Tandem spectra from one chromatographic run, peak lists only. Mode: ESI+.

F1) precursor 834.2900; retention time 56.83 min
124.999(3%) | 146.981(21%) | 184.072(100%) | 629.546(7%) | 650.514(3%) | 651.528(19%)

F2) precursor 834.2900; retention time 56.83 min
183.997(15%) | 649.601(7%) | 651.585(18%) | 774.641(19%) | 775.593(100%) | 776.368(4%) | 791.601(5%)

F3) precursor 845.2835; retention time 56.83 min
97.101(10%) | 146.981(53%) | 164.008(8%) | 184.072(100%) | 185.076(8%) | 286.189(6%) | 639.564(7%) | 640.565(7%) | 661.547(17%) | 662.549(29%) |
681.561(7%) | 703.564(8%) | 785.540(26%) | 786.543(30%)

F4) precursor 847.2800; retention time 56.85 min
183.998(26%) | 663.632(10%) | 664.670(4%) | 705.643(49%) | 706.649(100%) | 707.638(4%) | 786.913(7%) | 787.655(60%) | 788.607(29%) | 803.628(4%) |
829.814(4%)

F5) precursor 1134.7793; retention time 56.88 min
630.635(30%) | 648.636(5%) | 792.747(4%) | 954.751(7%) | 972.881(9%) | 1116.831(100%)

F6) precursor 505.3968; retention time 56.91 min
281.072(16%) | 283.122(12%) | 407.450(9%) | 416.933(7%) | 445.424(21%) | 447.374(16%) | 459.397(6%) | 460.384(42%) | 463.492(8%) | 469.536(8%) |
486.489(9%) | 487.572(100%) | 488.558(9%) | 497.004(19%)

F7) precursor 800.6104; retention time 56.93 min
184.038(100%) | 414.325(4%) | 656.709(3%) | 657.687(13%) | 658.688(17%) | 659.666(40%) | 677.661(7%) | 740.627(3%) | 741.610(3%) | 756.613(14%) |
757.611(67%) | 782.799(4%)

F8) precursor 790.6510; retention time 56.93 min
184.051(4%) | 262.288(9%) | 264.323(38%) | 385.347(7%) | 406.358(20%) | 598.709(4%) | 605.669(34%) | 610.666(100%) | 611.373(4%) | 612.668(14%) |
628.699(27%) | 649.584(9%) | 747.601(7%) | 772.692(4%)

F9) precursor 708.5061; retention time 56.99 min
184.072(11%) | 439.202(3%) | 495.263(62%) | 551.325(100%) | 607.388(68%) | 663.449(16%)

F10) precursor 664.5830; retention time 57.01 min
551.444(4%) | 552.424(14%) | 607.503(14%) | 608.456(100%) | 609.072(5%)

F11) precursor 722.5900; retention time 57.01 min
184.072(100%) | 185.076(26%) | 186.077(11%) | 598.550(5%)

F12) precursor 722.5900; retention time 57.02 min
184.045(100%) | 185.017(32%) | 186.073(13%) | 598.623(26%)

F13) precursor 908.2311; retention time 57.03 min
149.044(25%) | 184.072(10%) | 223.063(23%) | 225.042(38%) | 266.997(16%) | 268.978(6%) | 281.050(44%) | 285.008(100%) | 299.060(64%) | 324.985(7%) |
341.016(37%) | 344.976(5%) | 355.068(74%) | 359.027(57%)

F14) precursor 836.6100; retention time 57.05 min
184.021(41%) | 651.617(100%) | 652.591(9%) | 775.625(3%) | 776.617(37%) | 777.615(14%)

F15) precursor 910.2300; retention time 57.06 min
223.061(25%) | 281.049(30%) | 282.048(16%) | 285.008(52%) | 299.060(33%) | 301.058(17%) | 341.017(28%) | 343.015(16%) | 355.068(100%) | 356.068(52%) |
357.065(54%) | 359.026(39%) | 360.027(24%) | 361.024(22%)

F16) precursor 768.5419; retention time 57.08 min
627.589(100%) | 709.574(40%) | 725.546(25%)

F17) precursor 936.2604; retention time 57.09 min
267.021(34%) | 281.081(38%) | 341.074(30%) | 355.150(48%) | 371.152(58%) | 429.189(69%) | 445.178(100%) | 519.246(30%) | 753.512(25%) | 873.046(13%) |
877.109(34%) | 877.835(50%) | 917.964(54%) | 918.929(41%)

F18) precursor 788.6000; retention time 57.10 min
183.991(100%) | 184.989(22%) | 185.968(6%) | 745.544(12%)

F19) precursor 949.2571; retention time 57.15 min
295.123(39%) | 451.473(28%) | 453.380(28%) | 655.651(29%) | 730.788(31%) | 742.555(26%) | 751.809(24%) | 795.712(25%) | 843.782(41%) | 875.828(32%) |
888.800(33%) | 889.711(79%) | 913.840(43%) | 931.844(100%)

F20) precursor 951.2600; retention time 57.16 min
245.158(28%) | 316.117(20%) | 578.212(25%) | 649.784(30%) | 695.647(27%) | 731.777(22%) | 745.503(17%) | 794.909(57%) | 891.702(18%) | 893.971(30%) |
914.951(37%) | 915.649(29%) | 918.873(26%) | 933.756(100%)

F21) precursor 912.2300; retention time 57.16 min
281.170(43%) | 283.141(42%) | 342.945(49%) | 355.133(31%) | 356.993(72%) | 371.164(44%) | 372.071(58%) | 373.147(88%) | 431.106(49%) | 446.155(40%) |
447.107(100%) | 448.114(37%) | 449.092(33%) | 521.172(36%)

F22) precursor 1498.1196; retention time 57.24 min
721.765(31%) | 723.761(35%) | 735.712(35%) | 736.731(60%) | 737.695(34%) | 748.757(87%) | 749.746(57%) | 750.786(71%) | 751.707(34%) | 762.032(34%) |
762.763(70%) | 763.808(100%) | 764.817(54%) | 779.040(54%)

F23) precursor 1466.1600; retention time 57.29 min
718.683(6%) | 719.708(5%) | 720.698(92%) | 732.744(4%) | 734.690(18%) | 746.669(100%) | 747.705(9%) | 748.670(8%) | 760.761(17%) | 903.839(8%) |
929.735(8%) | 1407.268(6%)

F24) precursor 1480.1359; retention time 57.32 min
720.629(38%) | 721.707(11%) | 734.655(59%) | 746.668(100%) | 747.676(4%) | 748.636(13%) | 759.702(8%) | 760.658(32%) | 762.595(3%) | 774.759(5%) |
903.741(9%) | 904.717(10%) | 917.741(10%) | 1421.206(7%)

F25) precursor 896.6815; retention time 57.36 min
184.072(100%) | 207.997(11%) | 286.183(4%) | 314.150(19%) | 341.327(4%) | 435.367(5%) | 536.504(6%) | 657.814(5%) | 730.855(6%) | 790.697(5%) |
792.619(5%) | 798.283(5%) | 834.826(5%)

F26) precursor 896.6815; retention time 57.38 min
314.170(15%) | 490.475(10%) | 545.568(10%) | 702.716(22%) | 711.705(100%) | 713.730(10%) | 755.947(10%) | 799.774(9%) | 809.658(11%) | 836.773(31%) |
837.641(25%) | 838.800(59%) | 878.001(8%) | 878.820(50%)

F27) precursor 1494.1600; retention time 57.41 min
720.679(15%) | 734.637(37%) | 735.643(10%) | 746.695(74%) | 747.693(100%) | 748.679(78%) | 760.702(42%) | 761.672(11%) | 762.672(16%) | 774.757(17%) |
917.731(16%) | 918.814(14%) | 930.777(10%) | 1435.252(13%)

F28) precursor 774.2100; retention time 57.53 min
184.018(100%) | 184.988(15%) | 237.045(12%) | 632.647(25%) | 633.603(4%) | 650.686(25%) | 731.546(13%)

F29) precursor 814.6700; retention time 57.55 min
124.999(4%) | 184.072(100%) | 185.076(24%) | 186.077(14%)

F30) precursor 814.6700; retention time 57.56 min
184.032(100%) | 184.996(26%) | 186.057(11%) | 673.599(10%) | 754.673(4%) | 755.684(3%) | 771.591(13%) | 795.712(10%) | 796.836(11%)

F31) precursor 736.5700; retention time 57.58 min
124.999(3%) | 184.072(100%) | 185.076(24%) | 186.076(10%) | 266.283(4%) | 294.314(4%)

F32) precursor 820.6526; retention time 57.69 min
184.021(68%) | 635.743(4%) | 677.697(4%) | 678.639(21%) | 679.651(100%) | 680.408(5%) | 759.606(7%) | 760.635(66%) | 761.655(50%) | 762.712(79%) |
775.922(4%) | 776.638(27%) | 777.635(27%) | 802.706(11%)

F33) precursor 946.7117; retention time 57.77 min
292.271(12%) | 591.641(5%) | 604.742(9%) | 759.164(5%) | 762.710(13%) | 763.716(100%) | 784.792(31%) | 825.977(6%) | 883.990(24%) | 886.660(9%) |
887.825(8%) | 911.193(7%) | 928.811(88%) | 929.667(7%)

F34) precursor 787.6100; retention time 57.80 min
184.008(100%) | 185.000(17%) | 727.656(20%) | 728.587(9%) | 769.781(8%)

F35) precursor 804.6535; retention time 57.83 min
184.046(32%) | 390.307(17%) | 392.332(100%) | 413.331(48%) | 416.418(15%) | 418.356(26%) | 420.412(21%) | 619.672(18%) | 663.624(17%) | 745.550(26%) |
746.667(35%) | 755.262(13%) | 761.695(17%) | 786.668(59%)

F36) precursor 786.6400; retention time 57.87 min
184.064(100%) | 185.057(7%) | 602.667(4%) | 726.637(21%) | 727.619(18%) | 768.778(10%)

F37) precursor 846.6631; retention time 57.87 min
184.030(16%) | 661.746(24%) | 705.641(100%) | 786.719(8%) | 787.631(42%) | 788.689(10%) | 801.769(5%) | 803.621(8%) | 828.812(14%)

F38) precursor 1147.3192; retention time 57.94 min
281.031(10%) | 341.106(7%) | 355.058(23%) | 356.140(9%) | 357.059(7%) | 429.048(22%) | 430.143(11%) | 431.154(8%) | 503.281(8%) | 504.098(6%) |
505.153(5%) | 1097.371(6%) | 1111.911(7%) | 1113.289(100%)

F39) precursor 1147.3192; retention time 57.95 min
281.112(6%) | 341.085(7%) | 355.140(43%) | 356.117(10%) | 371.303(6%) | 429.185(40%) | 430.197(22%) | 445.277(12%) | 502.547(8%) | 503.229(11%) |
652.238(8%) | 1110.903(15%) | 1111.728(36%) | 1112.505(100%)

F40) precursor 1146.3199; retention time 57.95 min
267.039(3%) | 281.054(10%) | 325.094(3%) | 341.086(12%) | 355.081(31%) | 371.166(9%) | 429.129(46%) | 445.239(5%) | 503.191(16%) | 577.207(4%) |
651.131(4%) | 1095.065(5%) | 1109.790(5%) | 1111.253(100%)

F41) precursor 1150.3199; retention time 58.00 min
282.146(6%) | 283.262(5%) | 341.013(6%) | 342.100(6%) | 355.213(11%) | 356.221(13%) | 357.144(15%) | 429.128(8%) | 430.142(7%) | 431.185(13%) |
432.231(6%) | 505.244(6%) | 1114.266(11%) | 1115.313(100%)

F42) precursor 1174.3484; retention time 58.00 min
267.091(6%) | 281.023(25%) | 326.916(4%) | 341.048(38%) | 354.995(76%) | 371.194(25%) | 429.072(100%) | 445.162(20%) | 503.212(40%) | 519.233(7%) |
577.125(16%) | 651.135(8%) | 1111.229(29%) | 1112.223(5%)

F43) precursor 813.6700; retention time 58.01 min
184.034(100%) | 185.027(18%) | 186.093(5%) | 628.641(3%) | 753.633(18%) | 754.688(7%) | 794.750(11%) | 795.760(15%)

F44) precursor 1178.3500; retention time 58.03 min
281.072(29%) | 283.007(36%) | 341.088(42%) | 355.114(95%) | 356.035(57%) | 357.085(37%) | 430.131(56%) | 431.156(95%) | 447.040(25%) | 448.176(25%) |
503.050(26%) | 504.214(27%) | 1114.578(29%) | 1115.350(100%)

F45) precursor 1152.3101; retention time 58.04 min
91.029(65%) | 156.952(66%) | 388.383(75%) | 411.935(84%) | 490.386(76%) | 705.749(68%) | 726.718(63%) | 786.845(76%) | 899.916(100%) | 930.407(62%) |
930.515(59%) | 959.350(90%)

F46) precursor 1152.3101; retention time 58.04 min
342.967(7%) | 356.082(7%) | 357.048(12%) | 357.997(9%) | 429.135(10%) | 430.145(8%) | 431.155(14%) | 432.046(11%) | 433.054(10%) | 505.279(7%) |
1101.475(7%) | 1115.480(8%) | 1116.596(28%) | 1117.291(100%)

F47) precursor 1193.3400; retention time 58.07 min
485.420(33%) | 604.416(33%) | 630.749(34%) | 747.602(25%) | 789.784(39%) | 811.839(48%) | 854.529(45%) | 877.949(42%) | 886.958(36%) | 896.977(25%) |
1051.374(35%) | 1130.964(26%) | 1174.934(100%) | 1175.843(46%)

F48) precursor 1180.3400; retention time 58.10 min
343.107(48%) | 355.130(56%) | 356.202(63%) | 357.140(100%) | 372.215(59%) | 430.178(91%) | 431.161(66%) | 433.115(51%) | 505.243(48%) | 524.016(40%) |
820.547(44%) | 1037.251(52%) | 1117.388(97%) | 1161.888(40%)

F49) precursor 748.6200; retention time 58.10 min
183.997(100%) | 184.979(19%) | 186.004(6%) | 364.230(5%) | 607.562(8%) | 624.689(16%)

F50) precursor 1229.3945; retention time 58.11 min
547.595(59%) | 606.921(59%) | 780.769(47%) | 784.456(63%) | 786.017(62%) | 790.056(41%) | 910.963(66%) | 985.902(67%) | 1001.970(80%) | 1010.217(58%) |
1087.392(66%) | 1170.877(79%) | 1198.470(62%) | 1212.354(100%)

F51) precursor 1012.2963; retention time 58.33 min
266.973(12%) | 281.094(37%) | 325.078(11%) | 341.102(17%) | 355.152(31%) | 371.066(16%) | 429.131(86%) | 445.154(32%) | 503.165(100%) | 725.186(11%) |
962.651(44%) | 963.317(83%) | 977.338(28%) | 994.218(12%)

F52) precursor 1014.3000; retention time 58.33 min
280.943(19%) | 283.124(17%) | 355.064(33%) | 357.061(20%) | 429.124(22%) | 430.156(17%) | 431.187(28%) | 446.184(13%) | 503.117(30%) | 505.180(43%) |
953.895(10%) | 964.251(22%) | 965.368(100%) | 979.455(18%)

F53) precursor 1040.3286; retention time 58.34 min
267.063(12%) | 281.005(34%) | 325.031(7%) | 341.046(40%) | 355.103(58%) | 371.130(31%) | 415.140(8%) | 429.146(100%) | 445.242(16%) | 503.164(94%) |
519.163(9%) | 962.559(8%) | 963.482(31%) | 977.355(22%)

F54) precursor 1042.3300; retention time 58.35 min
281.065(67%) | 343.127(32%) | 355.117(56%) | 356.076(44%) | 429.133(100%) | 430.139(48%) | 431.135(82%) | 445.192(32%) | 503.229(66%) | 504.082(60%) |
505.210(94%) | 965.187(79%) | 979.381(59%) | 1024.150(32%)

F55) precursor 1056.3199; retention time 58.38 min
355.143(4%) | 415.232(6%) | 433.382(100%) | 434.390(18%) | 505.288(15%) | 624.478(4%) | 645.565(11%) | 646.776(7%) | 743.740(6%) | 1034.990(4%) |
1038.006(17%) | 1039.042(19%)

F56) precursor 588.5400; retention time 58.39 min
262.242(71%) | 262.902(5%) | 264.232(3%) | 280.322(4%) | 313.321(19%) | 314.316(47%) | 315.310(31%) | 551.803(3%) | 552.764(6%) | 553.622(86%) |
558.637(15%) | 569.704(4%) | 570.697(100%) | 571.565(41%)

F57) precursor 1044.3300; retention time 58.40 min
281.028(44%) | 356.354(27%) | 357.247(48%) | 372.291(29%) | 429.182(30%) | 431.189(24%) | 449.277(25%) | 503.145(34%) | 504.189(32%) | 505.232(100%) |
523.272(23%) | 887.621(25%) | 967.260(37%) | 981.263(42%)

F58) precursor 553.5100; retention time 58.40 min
123.043(8%) | 124.070(3%) | 125.099(4%) | 137.060(7%) | 138.074(3%) | 139.096(2%) | 151.095(4%) | 165.101(4%) | 221.203(7%) | 222.222(7%) |
239.221(66%) | 240.200(58%) | 241.115(6%) | 553.517(100%)

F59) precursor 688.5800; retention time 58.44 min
339.312(14%) | 341.332(5%) | 342.347(9%) | 343.287(6%) | 389.356(11%) | 431.141(8%) | 432.157(6%) | 433.134(7%) | 653.653(16%) | 671.622(100%) |
672.279(4%)

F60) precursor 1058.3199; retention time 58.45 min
433.384(80%) | 434.300(49%) | 458.353(34%) | 506.196(33%) | 507.343(41%) | 584.331(29%) | 649.007(45%) | 745.541(34%) | 785.191(47%) | 913.252(31%) |
999.699(29%) | 1039.855(100%) | 1040.997(41%) | 1051.340(41%)

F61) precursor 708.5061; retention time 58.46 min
184.072(9%) | 439.201(24%) | 495.264(100%) | 551.325(40%) | 607.388(7%)

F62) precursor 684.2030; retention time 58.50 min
149.044(37%) | 221.084(43%) | 225.042(36%) | 239.094(21%) | 281.050(14%) | 285.009(24%) | 299.061(18%) | 341.017(69%) | 342.018(14%) | 355.069(61%) |
359.027(100%) | 360.028(21%) | 400.984(14%) | 429.088(39%)

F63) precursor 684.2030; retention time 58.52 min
221.832(7%) | 281.695(6%) | 341.337(61%) | 342.282(11%) | 355.322(46%) | 356.301(8%) | 428.665(8%) | 429.288(100%) | 429.993(57%) | 445.147(6%)

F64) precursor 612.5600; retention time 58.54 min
313.321(91%) | 339.302(75%) | 339.990(4%) | 357.073(3%) | 577.607(100%) | 578.656(3%) | 594.934(8%) | 595.581(90%) | 596.483(3%)

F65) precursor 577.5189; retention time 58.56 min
123.095(6%) | 135.120(10%) | 137.120(6%) | 149.116(8%) | 151.126(8%) | 165.176(6%) | 221.221(5%) | 239.232(51%) | 247.265(26%) | 265.276(100%) |
266.250(10%) | 313.282(34%) | 321.298(17%) | 503.565(9%)

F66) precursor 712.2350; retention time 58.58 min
266.219(100%) | 294.236(50%) | 311.201(18%) | 355.030(16%) | 367.303(60%) | 429.069(98%) | 439.396(68%) | 551.526(26%) | 593.022(17%) | 666.705(25%) |
667.538(50%) | 677.550(15%) | 694.644(23%) | 695.648(50%)

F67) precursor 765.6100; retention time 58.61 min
124.999(4%) | 184.072(100%) | 185.076(33%) | 186.077(25%) | 187.080(3%)

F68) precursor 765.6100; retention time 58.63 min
184.020(100%) | 185.008(39%) | 186.035(26%) | 186.987(4%)

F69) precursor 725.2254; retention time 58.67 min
361.279(15%) | 362.251(6%) | 364.273(38%) | 365.330(26%) | 579.630(18%) | 600.642(21%) | 601.591(100%) | 627.733(20%) | 666.541(20%) | 680.577(10%) |
681.601(25%) | 682.665(14%) | 706.726(8%) | 707.695(20%)

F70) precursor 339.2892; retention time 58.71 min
95.097(17%) | 97.103(10%) | 109.099(15%) | 111.108(8%) | 121.065(16%) | 123.091(8%) | 135.068(22%) | 149.095(14%) | 151.126(7%) | 163.086(9%) |
177.122(7%) | 247.221(53%) | 265.231(100%) | 321.224(11%)

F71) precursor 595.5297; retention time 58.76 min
239.223(15%) | 247.233(3%) | 257.255(13%) | 265.265(9%) | 283.255(10%) | 313.276(55%) | 339.294(61%) | 577.573(100%)

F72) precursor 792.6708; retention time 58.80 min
265.264(6%) | 600.819(6%) | 612.796(100%) | 613.632(16%) | 614.626(18%) | 615.644(4%) | 630.690(34%) | 631.622(6%) | 651.581(11%)

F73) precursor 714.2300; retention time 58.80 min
184.072(9%) | 266.283(77%) | 267.286(67%) | 268.290(5%) | 283.261(6%) | 294.313(100%) | 295.317(96%) | 296.320(10%) | 309.279(4%)

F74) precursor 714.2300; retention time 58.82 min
266.176(59%) | 267.303(49%) | 294.264(100%) | 295.344(92%) | 378.284(11%) | 431.125(12%) | 440.416(13%) | 573.639(14%) | 615.555(12%) | 654.695(10%) |
655.568(16%) | 695.710(38%) | 696.656(63%) | 697.502(17%)

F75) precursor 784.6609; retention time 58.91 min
146.981(100%) | 184.072(67%) | 264.266(4%) | 441.235(4%) | 579.530(44%) | 601.512(52%) | 725.501(17%)

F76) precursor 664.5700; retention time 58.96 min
287.208(4%) | 288.194(5%) | 341.306(23%) | 342.306(44%) | 343.283(27%) | 361.316(4%) | 362.301(5%) | 363.302(4%) | 552.370(8%) | 607.556(7%) |
608.443(46%) | 629.594(18%) | 646.589(8%) | 647.588(100%)

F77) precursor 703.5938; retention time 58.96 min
184.072(100%) | 339.287(10%) | 340.291(11%)

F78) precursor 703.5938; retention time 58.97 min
184.010(99%) | 313.392(3%) | 314.343(3%) | 339.279(20%) | 340.287(32%) | 364.257(100%) | 365.218(95%) | 390.261(20%) | 391.309(23%) | 392.437(3%) |
605.587(3%) | 685.608(62%) | 686.667(5%)

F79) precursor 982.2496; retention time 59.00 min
266.968(32%) | 280.971(59%) | 340.998(48%) | 355.012(93%) | 371.070(91%) | 429.055(49%) | 431.291(20%) | 433.206(59%) | 434.272(13%) | 445.063(100%) |
503.100(19%) | 519.149(23%) | 963.868(15%) | 964.819(12%)

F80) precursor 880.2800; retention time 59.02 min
163.060(4%) | 237.078(100%) | 238.078(25%) | 239.074(23%) | 311.096(6%)

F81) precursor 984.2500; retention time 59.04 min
267.082(37%) | 281.074(57%) | 341.065(76%) | 355.176(100%) | 356.131(50%) | 357.055(58%) | 371.206(85%) | 373.138(33%) | 429.130(54%) | 430.010(32%) |
431.333(61%) | 445.231(66%) | 446.158(53%) | 447.201(32%)

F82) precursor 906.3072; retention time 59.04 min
341.071(10%) | 355.100(10%) | 429.058(28%) | 562.276(9%) | 721.554(11%) | 797.174(8%) | 824.804(14%) | 829.315(100%) | 842.794(15%) | 845.662(18%) |
846.796(12%) | 847.691(14%) | 887.913(15%) | 888.839(28%)

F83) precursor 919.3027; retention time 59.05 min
537.445(29%) | 635.364(26%) | 749.573(31%) | 816.950(32%) | 830.944(25%) | 837.629(83%) | 855.966(64%) | 859.481(56%) | 860.641(37%) | 861.733(39%) |
883.779(49%) | 887.802(24%) | 901.011(100%) | 901.812(68%)

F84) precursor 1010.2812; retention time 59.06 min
266.965(17%) | 355.002(38%) | 371.070(46%) | 403.291(14%) | 429.222(18%) | 432.263(14%) | 433.191(73%) | 434.317(100%) | 435.321(30%) | 445.208(36%) |
503.205(16%) | 728.643(19%) | 991.866(36%) | 992.815(24%)

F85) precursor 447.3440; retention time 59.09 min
85.101(18%) | 99.077(15%) | 141.041(74%) | 148.961(5%) | 289.123(100%) | 307.121(36%) | 431.046(8%)

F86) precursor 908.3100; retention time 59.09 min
237.062(15%) | 341.001(18%) | 577.282(10%) | 715.957(10%) | 825.610(11%) | 826.654(12%) | 830.332(14%) | 831.314(100%) | 845.762(11%) | 848.753(24%) |
849.586(13%) | 873.425(10%) | 889.721(14%) | 890.885(21%)

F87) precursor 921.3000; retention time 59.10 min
474.323(26%) | 637.083(36%) | 685.667(40%) | 717.664(32%) | 775.733(29%) | 785.679(70%) | 810.664(83%) | 811.899(58%) | 836.734(100%) | 847.773(28%) |
861.851(82%) | 862.809(27%) | 902.841(36%) | 903.808(45%)

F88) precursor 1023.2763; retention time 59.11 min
599.570(28%) | 627.584(18%) | 647.517(28%) | 666.610(18%) | 785.398(19%) | 857.934(22%) | 881.999(24%) | 887.890(28%) | 923.704(28%) | 960.171(35%) |
963.820(20%) | 965.035(22%) | 1004.944(65%) | 1005.858(100%)

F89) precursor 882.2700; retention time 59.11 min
163.059(6%) | 237.078(100%) | 238.078(44%) | 239.074(61%) | 240.076(9%) | 311.096(4%) | 312.097(3%) | 313.093(5%)

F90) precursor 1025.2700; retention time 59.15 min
416.263(30%) | 449.232(93%) | 456.202(28%) | 562.277(29%) | 576.865(26%) | 787.705(33%) | 789.713(28%) | 860.498(29%) | 920.958(37%) | 963.926(40%) |
965.113(33%) | 979.730(33%) | 1007.214(100%) | 1008.107(84%)

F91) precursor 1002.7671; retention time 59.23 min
607.681(19%) | 609.096(21%) | 615.153(18%) | 656.792(23%) | 798.721(21%) | 813.620(18%) | 939.941(19%) | 943.002(23%) | 944.000(26%) | 957.948(16%) |
970.759(15%) | 981.072(17%) | 984.857(100%) | 985.723(25%)

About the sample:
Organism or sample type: Mus musculus
MS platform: LTQ Orbitrap Velos
This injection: method: lipidomics LC-MS/MS positive mode, LTQ Orbitrap Velos; time: 7 days; material: lung
Dataset: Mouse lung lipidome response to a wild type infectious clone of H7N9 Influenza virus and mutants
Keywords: omics, lipidomics, H7N9
Accession: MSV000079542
